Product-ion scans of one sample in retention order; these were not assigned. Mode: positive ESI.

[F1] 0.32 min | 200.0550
mass	Int.
98.9743	67
98.9785	100
139.9955	22
140.0005	83
158.0136	17
158.9937	28
159.0294	33
200.0555	22

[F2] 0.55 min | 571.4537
mass	Int.
59.0623	9
554.4333	17
571.4523	70
571.4591	100

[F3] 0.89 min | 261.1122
mass	Int.
59.0632	5
59.0686	5
174.1017	5
261.1090	100
261.1158	95

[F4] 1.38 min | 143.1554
mass	Int.
55.0594	12
83.0015	38
84.0798	50
101.0099	38
101.1051	62
101.1079	38
101.9507	24
143.1523	100
143.1557	74
143.1591	50

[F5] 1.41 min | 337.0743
mass	Int.
59.0613	100
59.0667	100
59.0732	24
278.1829	24
279.0909	24
337.0693	87

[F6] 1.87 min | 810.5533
mass	Int.
258.1063	6
808.0267	13
810.5429	100
810.5549	94

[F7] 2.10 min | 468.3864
mass	Int.
59.0623	32
338.9348	32
468.3807	100

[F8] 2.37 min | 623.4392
mass	Int.
104.1094	7
520.3281	11
520.3346	18
520.3410	21
520.3507	11
520.3926	7
623.4421	100

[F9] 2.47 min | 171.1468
mass	Int.
55.0608	3
56.0497	3
83.0920	7
89.0714	7
171.1451	63
171.1488	100

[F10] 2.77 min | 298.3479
mass	Int.
149.1320	16
248.2310	16
248.2421	25
266.2505	41
266.2574	41
298.3470	100

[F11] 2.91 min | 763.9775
mass	Int.
292.0214	4
763.9680	70
763.9758	100

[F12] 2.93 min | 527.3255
mass	Int.
58.9062	5
510.3080	24
510.3208	38
510.3304	29
527.3189	100
527.3254	48
527.3319	67

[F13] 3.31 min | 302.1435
mass	Int.
59.0591	3
88.1124	6
200.9717	3
224.9414	3
225.1406	3
227.1719	3
302.1443	100

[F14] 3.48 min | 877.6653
mass	Int.
265.1704	4
732.4713	4
755.8079	4
793.9712	4
794.9469	4
815.5546	4
815.8128	4
816.4950	4
817.3188	4
817.7672	4
834.0984	4
877.6659	100
877.6743	63

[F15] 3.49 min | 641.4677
mass	Int.
59.0621	8
59.0664	13
565.3911	13
583.3882	17
583.4052	26
583.4155	34
583.4223	30
583.4326	26
641.4666	74
641.4737	100

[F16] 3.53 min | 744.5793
mass	Int.
150.1168	4
682.8395	4
742.2620	8
744.5734	60
744.5811	100

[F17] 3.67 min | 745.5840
mass	Int.
454.2882	4
610.7480	4
629.3553	4
631.9348	4
639.7443	4
639.8765	4
646.9798	4
683.2618	4
683.7715	4
683.8824	4
683.9711	4
745.5737	100
745.5853	70

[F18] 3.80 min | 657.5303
mass	Int.
177.1068	3
640.4934	10
657.5256	70
657.5328	100
657.5400	73

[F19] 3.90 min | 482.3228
mass	Int.
341.2958	67
341.3036	89
341.3114	61
465.3737	28
482.3257	100

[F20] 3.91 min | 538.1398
mass	Int.
281.0492	27
283.0495	27
480.2552	18
505.0942	27
521.1281	18
536.4958	18
538.1367	100

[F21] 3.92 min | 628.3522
mass	Int.
546.3353	11
546.3486	23
546.3585	20
568.3221	9
628.3452	100
628.3558	100

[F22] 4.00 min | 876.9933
mass	Int.
546.3354	41
815.2528	41
859.6277	41
876.9972	100

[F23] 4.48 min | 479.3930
mass	Int.
88.1069	10
88.1109	53
89.1124	21
479.3906	100
479.3968	58

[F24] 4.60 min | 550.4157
mass	Int.
59.0678	5
541.4127	11
541.8895	11
541.8961	17
550.4150	72
550.4216	100

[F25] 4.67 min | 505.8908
mass	Int.
89.0592	5
177.1089	10
497.3663	21
497.3726	42
497.3883	21
505.8881	100
505.8976	95

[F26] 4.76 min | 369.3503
mass	Int.
59.0633	5
203.1870	5
352.1952	5
369.3451	100
369.3532	50

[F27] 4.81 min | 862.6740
mass	Int.
203.0299	4
299.3192	4
413.2663	4
721.5947	4
738.7519	4
738.7903	4
743.1247	4
743.2942	4
750.5110	4
756.7519	4
770.5068	4
790.9363	4
862.6617	100
862.6700	53
862.6783	66
862.6866	52

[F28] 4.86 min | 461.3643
mass	Int.
59.0623	5
318.1908	17
444.3395	11
452.8351	17
452.8441	28
452.8562	22
452.8622	39
453.3404	11
459.2952	11
461.3626	100

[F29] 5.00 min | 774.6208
mass	Int.
133.0803	4
284.0583	4
688.6680	4
712.7154	4
712.8286	4
712.9493	4
715.0031	4
730.7715	4
774.6118	78
774.6196	58
774.6314	100

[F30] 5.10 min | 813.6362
mass	Int.
184.0675	5
709.6934	5
749.9780	5
751.9293	5
752.0844	5
753.9803	5
769.8608	5
783.9514	5
791.7760	5
796.5341	5
813.6319	83
813.6440	100

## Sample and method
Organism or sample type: Homo sapiens
Study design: Plasma lipidomics of women with cervical intraepithelial neoplasia grades 1 and 2/3, cervical cancer, and healthy controls. The study asks how plasma lipids change along progression from normal to precancer to cancer.
Preparation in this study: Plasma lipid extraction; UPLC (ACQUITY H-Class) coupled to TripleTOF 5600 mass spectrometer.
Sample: clinical group: cervical intraepithelial neoplasia grade 1; material: plasma
Title: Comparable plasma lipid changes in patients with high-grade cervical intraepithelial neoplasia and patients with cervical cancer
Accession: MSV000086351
